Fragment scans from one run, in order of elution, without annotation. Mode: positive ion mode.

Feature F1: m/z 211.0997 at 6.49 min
105.0718 12
121.0667 3
135.0825 6
150.0696 4
151.0776 100
165.0935 87
193.0888 86
211.0995 8

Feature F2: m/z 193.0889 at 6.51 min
79.0561 5
91.0561 4
103.0560 4
105.0718 19
107.9616 4
121.0669 3
135.0824 8
147.1190 3
150.0697 5
151.0776 100
165.0935 93
193.0887 44

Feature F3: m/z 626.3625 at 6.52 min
76.0411 36
81.0717 17
95.0873 15
107.0874 18
109.1031 15
119.0874 15
121.1031 13
135.1188 15
211.1509 13
215.1823 18
321.2619 21
339.2730 35
414.3055 62
432.3166 55
450.3275 100
590.3398 28
608.3511 37
626.3638 71

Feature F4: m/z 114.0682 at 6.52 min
58.0668 1
68.0512 13
69.0715 2
70.0668 2
72.0462 2
72.9389 7
79.0560 1
83.0873 1
86.0618 2
86.0731 12
86.0984 1
90.9496 2
91.0031 3
96.0461 1
96.0827 1
100.0079 1
104.0836 3
114.0681 100

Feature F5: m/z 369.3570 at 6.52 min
67.0559 8
69.0716 9
81.0717 18
83.0874 8
93.0717 7
95.0874 19
105.0718 8
107.0874 7
109.1030 16
119.0875 7
121.1033 6
123.1191 6
133.1026 7
135.1186 11
147.1189 22
161.1345 15
175.1507 6
369.3565 100

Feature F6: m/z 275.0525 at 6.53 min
86.0078 9
132.0134 15
144.0466 100
275.0523 19

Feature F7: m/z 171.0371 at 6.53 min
55.0559 12
72.0462 64
78.9988 16
83.0874 15
84.0460 3
89.0728 70
89.9419 4
97.0095 84
107.9524 4
120.0256 44
125.9631 6
130.0100 37
130.9685 5
148.0206 100
148.9791 21
171.0366 9

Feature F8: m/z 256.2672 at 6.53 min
57.0715 7
68.9810 2
71.0507 2
71.0873 3
74.0618 3
75.0280 1
81.0717 2
83.0874 2
85.0302 32
88.0776 11
102.0934 7
116.1093 2
133.0304 3
165.0724 2
185.0783 3
229.0686 2
239.0534 4
256.2671 100

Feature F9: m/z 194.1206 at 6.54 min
58.0668 20
82.9352 2
107.0511 7
135.0461 65
138.0680 4
141.9723 5
152.0817 5
166.0970 7
170.9758 5
194.1204 100

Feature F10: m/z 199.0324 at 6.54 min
55.9360 4
74.0982 21
78.9988 8
97.0095 21
100.0776 5
106.9939 35
125.0045 100
128.9529 7
130.0102 4
146.9636 8
148.0207 8
158.0052 43
158.9636 4
176.0160 36

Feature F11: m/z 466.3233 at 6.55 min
76.0411 37
95.0874 13
105.0719 14
107.0875 14
119.0875 14
157.1034 14
158.0836 15
159.1191 14
199.1511 16
209.1355 33
213.1669 16
227.1465 19
319.2469 29
337.2570 38
412.2901 81
430.3011 100
448.3118 60
466.3228 74

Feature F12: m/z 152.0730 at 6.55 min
88.0061 15
97.0115 15
110.0620 86
111.0222 12
111.0461 3
115.9660 3
152.0728 100

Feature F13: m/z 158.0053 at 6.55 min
78.9988 10
97.0095 43
106.9939 27
112.1140 4
120.0255 5
125.0045 100
130.0098 4
148.0206 12

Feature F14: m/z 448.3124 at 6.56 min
76.0411 30
105.0718 11
107.0875 11
119.0875 10
145.1035 11
157.1037 11
158.0836 11
159.1191 12
199.1512 12
209.1355 24
213.1670 12
227.1466 16
237.1498 12
319.2464 18
337.2572 30
412.2903 100
430.3014 94
448.3120 60

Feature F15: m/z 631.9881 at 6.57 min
58.0668 8
72.0826 59
217.9254 4
372.8269 34
398.8438 2
560.9125 2
631.9876 100

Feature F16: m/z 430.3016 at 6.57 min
76.0411 17
81.0717 7
95.0874 6
105.0719 6
107.0875 7
119.0877 8
157.1035 7
158.0834 7
159.1193 7
185.1355 5
199.1509 8
209.1354 15
213.1670 9
227.1465 7
319.2466 12
337.2571 19
412.2903 62
430.3013 100

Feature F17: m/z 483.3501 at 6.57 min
76.0411 11
81.0716 4
95.0873 6
107.0872 4
158.0844 6
159.1188 5
199.1510 6
209.1354 12
213.1668 8
225.1672 4
227.1467 8
319.2463 14
337.2568 23
412.2898 29
430.3007 9
448.3116 14
466.3232 100
483.3497 6

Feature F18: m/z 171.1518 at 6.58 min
55.0558 10
72.0462 55
78.9988 15
83.0873 14
84.0463 5
89.0728 64
89.9419 7
97.0095 81
107.9523 7
120.0256 42
125.9627 8
130.0099 39
130.0518 3
130.9685 10
146.9634 3
148.0206 95
148.9793 31
171.1516 100

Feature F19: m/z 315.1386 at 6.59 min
81.0716 4
134.0623 9
164.0731 9
182.0985 6
186.0937 5
199.1254 18
200.1111 5
212.0972 13
215.1213 4
226.1131 5
227.1211 100
241.1371 6
253.1373 12
255.1163 63
269.1325 40
287.1431 69
297.1273 73
315.1382 99

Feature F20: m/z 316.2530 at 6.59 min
60.0825 11
85.0303 100
257.1777 4
316.2527 69

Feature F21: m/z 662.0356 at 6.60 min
58.0668 77
72.0826 14
73.0904 4
86.0983 17
100.1140 17
662.0352 100

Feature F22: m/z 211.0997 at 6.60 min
69.0716 6
70.0669 3
81.0717 6
105.0719 15
123.1190 3
128.9527 5
135.0825 5
146.9634 4
147.1192 4
150.0698 4
151.0776 100
165.0935 84
193.0888 93
211.0988 11

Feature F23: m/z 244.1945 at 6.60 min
55.0559 7
57.0715 4
67.0560 4
69.0717 6
81.0717 10
83.0874 12
93.0718 4
95.0875 9
97.1031 6
107.0875 7
111.0823 3
121.1033 5
163.1505 11
173.1351 3
180.1773 18
181.1611 4
198.1880 4
226.1835 100

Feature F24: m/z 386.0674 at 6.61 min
53.0401 5
85.0303 3
97.0668 3
108.0465 3
109.0667 5
110.0620 18
121.0540 5
123.1189 4
126.0570 45
138.0570 29
139.0650 4
154.0522 12
156.0677 17
185.0549 20
290.0772 4
307.0815 9
322.1039 7
386.0669 100

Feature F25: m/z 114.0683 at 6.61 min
55.0557 1
58.0667 1
68.0512 10
69.0716 2
70.0670 1
72.0461 2
72.0824 1
72.9389 7
83.0872 1
86.0620 2
86.0732 11
90.9495 3
91.0030 4
96.0829 1
100.0078 2
104.0836 3
108.9605 1
114.0682 100

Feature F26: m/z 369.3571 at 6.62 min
55.0559 7
67.0559 9
69.0717 9
81.0717 22
83.0874 8
93.0717 8
95.0875 21
105.0718 9
107.0876 9
109.1032 17
119.0877 8
123.1192 7
133.1030 7
135.1187 16
147.1190 23
149.1350 8
161.1348 18
369.3566 100

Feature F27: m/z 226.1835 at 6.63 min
55.0559 14
57.0716 8
67.0559 9
69.0716 13
79.0561 6
81.0717 20
83.0874 22
93.0718 10
95.0874 16
97.1031 13
107.0874 12
121.1032 10
161.9720 8
163.1505 22
180.1773 40
181.1615 10
198.1880 8
226.1833 100

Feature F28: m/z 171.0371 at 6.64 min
55.0559 12
69.0715 3
72.0461 57
78.9988 13
83.0873 18
84.0461 5
89.0728 65
89.9416 5
97.0095 90
107.9524 4
120.0256 44
125.9628 3
130.0099 39
130.9685 6
147.9653 3
148.0206 100
148.9792 18
171.0368 9

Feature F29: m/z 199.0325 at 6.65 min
55.9360 4
74.0982 21
78.9988 9
97.0095 23
100.0775 6
106.9938 41
125.0045 100
128.9527 7
130.0099 5
146.9633 7
148.0206 9
158.0052 46
176.0160 37

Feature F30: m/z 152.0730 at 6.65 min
88.0061 20
97.0114 20
110.0620 90
111.0222 15
111.0458 3
115.9662 4
133.9766 3
152.0728 100

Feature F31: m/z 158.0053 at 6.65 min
78.9988 11
97.0095 41
106.9939 26
112.0776 3
112.1140 5
120.0256 5
125.0045 100
130.0098 5
148.0206 14

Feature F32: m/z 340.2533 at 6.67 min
60.0825 13
67.0560 3
81.0717 5
85.0303 100
95.0874 6
144.1041 3
340.2528 81

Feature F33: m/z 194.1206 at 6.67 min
58.0668 19
82.9351 2
107.0510 7
111.9701 2
135.0461 57
138.0677 5
141.9725 5
149.0616 2
170.9753 6
194.1204 100

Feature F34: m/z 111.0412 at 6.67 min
68.0512 7
79.0006 3
82.0545 4
83.0623 11
87.0059 34
88.0061 100
97.0114 84
99.0157 12
100.0126 6
106.0169 5

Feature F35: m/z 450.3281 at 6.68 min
76.0411 18
81.0718 7
93.0717 6
95.0876 8
105.0715 7
107.0875 9
121.1029 6
133.1030 6
135.1191 6
147.1189 8
159.1189 6
161.1347 7
201.1664 7
215.1828 8
321.2619 9
339.2736 11
414.3057 100
432.3175 31

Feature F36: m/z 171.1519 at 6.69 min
55.0559 11
72.0461 61
78.9988 15
83.0873 18
84.0461 4
89.0728 63
89.9417 7
97.0095 88
107.9524 6
120.0255 45
125.9632 10
128.9530 4
130.0098 39
130.0519 4
130.9685 11
148.0205 100
148.9792 36
171.1516 95

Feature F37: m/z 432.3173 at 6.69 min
76.0412 19
81.0717 9
93.0718 9
95.0874 8
107.0875 11
109.1032 7
119.0876 9
121.1033 8
133.1032 10
135.1190 8
147.1187 10
158.0836 7
159.1190 8
175.1507 8
321.2619 7
339.2730 11
414.3059 100
432.3170 50

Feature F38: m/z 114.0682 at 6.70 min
55.0557 1
58.0668 1
68.0512 11
69.0715 1
70.0669 1
72.0460 2
72.9389 7
79.0556 1
83.0872 1
86.0618 3
86.0731 11
90.9495 3
91.0027 4
96.0460 1
96.0825 1
104.0838 2
108.9601 1
114.0681 100

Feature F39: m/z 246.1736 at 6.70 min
67.0559 11
69.0715 13
81.0718 11
87.0283 9
109.1031 100
123.1189 20
127.1137 52
137.0985 11
142.1611 16
161.0987 10
173.1201 20
176.9746 11
179.1092 25
197.1200 77
200.1501 10
211.1362 32
228.1262 18
229.1291 18

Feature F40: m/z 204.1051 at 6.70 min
130.0671 17
144.0828 14
158.0986 8
168.0832 13
186.0941 100
204.1049 23

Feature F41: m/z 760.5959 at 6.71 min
60.0824 8
71.0747 4
86.0983 38
125.0018 24
184.0760 100
760.5935 56

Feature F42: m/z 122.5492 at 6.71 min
56.9664 39
67.0560 26
79.0197 78
79.0560 20
80.0513 26
81.0719 50
88.0250 100
94.0672 13
95.0510 58
95.0626 10
95.0875 16
96.0465 10
100.0262 36
105.0354 16
105.0657 15
105.0716 80
107.0743 11
118.0368 17

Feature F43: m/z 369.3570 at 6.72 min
67.0559 10
69.0716 9
81.0717 19
83.0874 10
93.0716 7
95.0874 22
105.0718 8
107.0876 8
109.1032 17
119.0876 9
121.1030 8
123.1187 7
135.1190 13
147.1187 23
149.1343 7
161.1349 17
175.1507 8
369.3565 100

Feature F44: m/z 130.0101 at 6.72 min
56.0509 4
78.9988 10
84.0462 41
84.0826 80
85.0085 7
97.0095 100
120.0256 35

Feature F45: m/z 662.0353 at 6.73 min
58.0668 93
72.0825 14
73.0904 3
86.0982 21
100.1140 19
644.0236 3
662.0348 100

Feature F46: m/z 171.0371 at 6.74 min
55.0559 11
72.0462 55
78.9989 14
83.0873 17
84.0461 4
89.0728 67
89.9416 6
97.0095 76
102.0145 5
107.9522 4
120.0255 48
125.9626 5
130.0098 39
130.9681 6
143.0417 4
148.0206 100
148.9792 18
171.0370 9

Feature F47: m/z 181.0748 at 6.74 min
54.9486 2
69.0465 2
70.9436 5
88.9541 3
93.0717 3
111.9704 8
112.9688 2
116.9739 15
124.0525 26
129.9808 4
137.0836 2
138.0683 2
139.9654 2
139.9899 6
140.9536 2
142.0632 8
157.9765 5
181.0746 100

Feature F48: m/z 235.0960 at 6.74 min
56.0511 42
57.0715 6
74.0617 4
81.0717 3
86.0618 6
86.0982 6
88.0410 6
93.0719 3
102.0569 100
114.0566 3
132.0676 31
143.0833 3
160.0628 37
179.1092 5
189.0898 20
217.0848 18
235.0960 56

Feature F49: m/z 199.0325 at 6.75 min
55.9361 4
74.0982 21
78.9989 8
97.0095 22
100.0778 6
106.9939 38
125.0045 100
128.9527 7
130.0098 4
135.9474 3
146.9637 7
148.0206 9
158.0052 41
158.9640 4
176.0160 35

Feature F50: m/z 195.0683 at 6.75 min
79.0559 3
93.0718 6
110.0733 4
121.0669 3
136.0493 3
138.0682 27
139.0774 25
167.0727 82
195.0681 100

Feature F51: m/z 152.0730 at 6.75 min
88.0061 21
97.0115 17
110.0620 86
111.0222 14
111.0460 3
115.9661 5
133.9769 3
134.0622 3
152.0728 100

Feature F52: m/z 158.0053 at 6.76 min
55.9360 3
78.9988 12
97.0095 45
106.9939 26
112.1140 4
120.0256 5
125.0045 100
130.0099 5
148.0207 13

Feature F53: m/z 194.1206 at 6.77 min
58.0668 17
82.9349 2
93.0718 2
107.0511 6
135.0461 59
138.0681 5
139.0773 7
141.9723 3
149.0618 2
167.0726 24
170.9751 5
194.1203 100

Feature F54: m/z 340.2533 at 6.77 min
57.0351 3
60.0824 14
67.0559 5
81.0717 6
85.0302 100
95.0874 6
137.1345 4
340.2529 88

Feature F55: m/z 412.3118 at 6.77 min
81.0715 7
95.0876 8
105.0717 7
107.0875 8
119.0875 6
133.1033 7
159.1193 8
161.1346 6
171.1190 12
199.1510 8
213.1304 6
213.1672 8
281.2302 10
323.2416 8
341.2521 100
359.2628 65
377.2743 23
412.3122 44

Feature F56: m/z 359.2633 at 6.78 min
81.0718 7
95.0876 8
105.0718 8
107.0874 7
119.0877 6
145.1033 7
159.1190 9
171.1192 15
185.1347 7
199.1503 9
213.1311 7
213.1667 12
231.1405 6
239.1829 7
281.2307 12
323.2418 11
341.2521 100
359.2626 59

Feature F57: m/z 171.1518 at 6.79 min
55.0559 12
71.9309 5
72.0462 66
78.9989 17
83.0874 21
84.0461 5
89.0728 72
89.9416 9
97.0095 84
107.9522 10
120.0256 46
125.9631 11
130.0099 42
130.9685 13
143.0413 4
148.0206 100
148.9792 38
171.1516 100

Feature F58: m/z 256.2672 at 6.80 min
55.0559 1
57.0716 8
67.0558 2
69.0715 3
71.0873 5
74.0618 3
81.0717 2
88.0777 11
93.0386 2
95.0873 2
99.0820 1
102.0930 4
112.0241 2
116.1088 2
139.1137 3
158.0293 3
214.9440 1
256.2671 100

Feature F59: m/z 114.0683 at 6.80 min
58.0666 1
68.0512 9
69.0716 2
70.0668 1
72.0460 2
72.0824 1
72.9389 9
73.9345 1
79.0558 1
83.0874 1
86.0618 2
86.0731 12
90.9493 3
91.0029 4
100.0081 1
104.0837 2
108.9606 2
114.0681 100

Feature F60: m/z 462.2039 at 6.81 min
139.0410 3
153.0569 5
209.1203 100
251.1313 34
269.1421 38

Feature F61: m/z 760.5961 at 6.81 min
60.0825 8
71.0748 3
86.0983 35
98.9859 3
125.0018 23
184.0761 100
760.5941 56

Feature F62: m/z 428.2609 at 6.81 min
70.0668 5
83.0508 6
137.0620 11
193.1365 9
195.1520 13
248.1433 11
292.2060 100
428.2602 75

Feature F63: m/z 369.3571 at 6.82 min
55.0559 7
67.0559 9
69.0716 7
81.0717 17
83.0874 9
93.0719 6
95.0874 19
105.0721 7
107.0877 8
109.1031 15
119.0876 8
121.1032 7
133.1033 6
135.1189 13
147.1190 23
149.1349 6
161.1347 16
369.3567 100

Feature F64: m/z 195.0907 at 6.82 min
69.0465 2
89.0616 4
93.0717 2
95.0511 2
109.9606 3
110.0732 7
113.9656 3
131.9763 2
135.0461 2
136.0496 3
138.0682 44
139.0775 5
167.0727 16
195.0906 100

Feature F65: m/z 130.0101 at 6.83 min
56.0511 4
60.9882 4
78.9988 9
84.0462 40
84.0826 76
85.0087 5
85.0667 4
97.0095 100
108.0251 3
120.0256 38

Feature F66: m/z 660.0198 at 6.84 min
58.0668 73
72.0825 13
73.0901 3
86.0982 18
100.1140 17
398.8430 3
660.0191 100

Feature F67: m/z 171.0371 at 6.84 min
55.0558 11
72.0462 58
78.9989 16
83.0874 15
84.0462 3
89.0728 65
89.9416 4
97.0095 82
102.0149 3
107.9525 4
120.0256 47
125.9631 6
130.0100 41
130.9683 7
143.0415 3
148.0206 100
148.9792 19
171.0371 9

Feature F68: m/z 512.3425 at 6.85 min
60.0824 5
86.0983 32
104.1088 4
125.0019 18
184.0760 100
512.3419 65

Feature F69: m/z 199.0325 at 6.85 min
55.9361 5
74.0982 19
78.9988 9
97.0095 22
100.0776 5
106.9939 37
125.0046 100
128.9528 9
130.0098 5
135.9475 3
146.9635 8
148.0207 11
153.9581 4
158.0052 43
158.9637 4
176.0160 38

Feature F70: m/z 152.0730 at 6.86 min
88.0061 28
97.0114 23
100.0161 3
110.0620 96
111.0222 19
111.0458 4
115.9662 7
133.9768 4
134.0620 4
152.0729 100

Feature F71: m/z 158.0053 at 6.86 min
78.9988 11
97.0095 42
106.9939 25
112.1140 4
120.0256 4
125.0046 100
130.0099 5
148.0206 13

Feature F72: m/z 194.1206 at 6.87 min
58.0668 19
82.9350 2
107.0510 7
135.0462 69
138.0683 5
141.9725 7
149.0620 2
170.9756 7
194.1205 100

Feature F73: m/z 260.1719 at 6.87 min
55.0195 14
55.0559 4
69.0717 24
83.0874 8
93.0719 3
97.0667 3
98.0620 24
107.0875 3
108.0498 10
135.1194 4
153.1297 13
196.1725 100
242.1599 3
260.1714 14

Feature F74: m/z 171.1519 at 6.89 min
55.0559 14
72.0462 64
78.9989 15
83.0874 17
84.0461 4
89.0728 74
89.9417 9
97.0095 87
102.0149 4
107.9524 8
120.0256 45
125.9629 9
130.0099 39
130.9684 13
147.9650 4
148.0206 99
148.9793 38
171.1517 100

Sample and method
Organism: Homo sapiens
Study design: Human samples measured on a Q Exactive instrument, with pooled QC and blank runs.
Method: Q Exactive
Title: data grenoble-08-06-2020-blabla
Keywords: chu
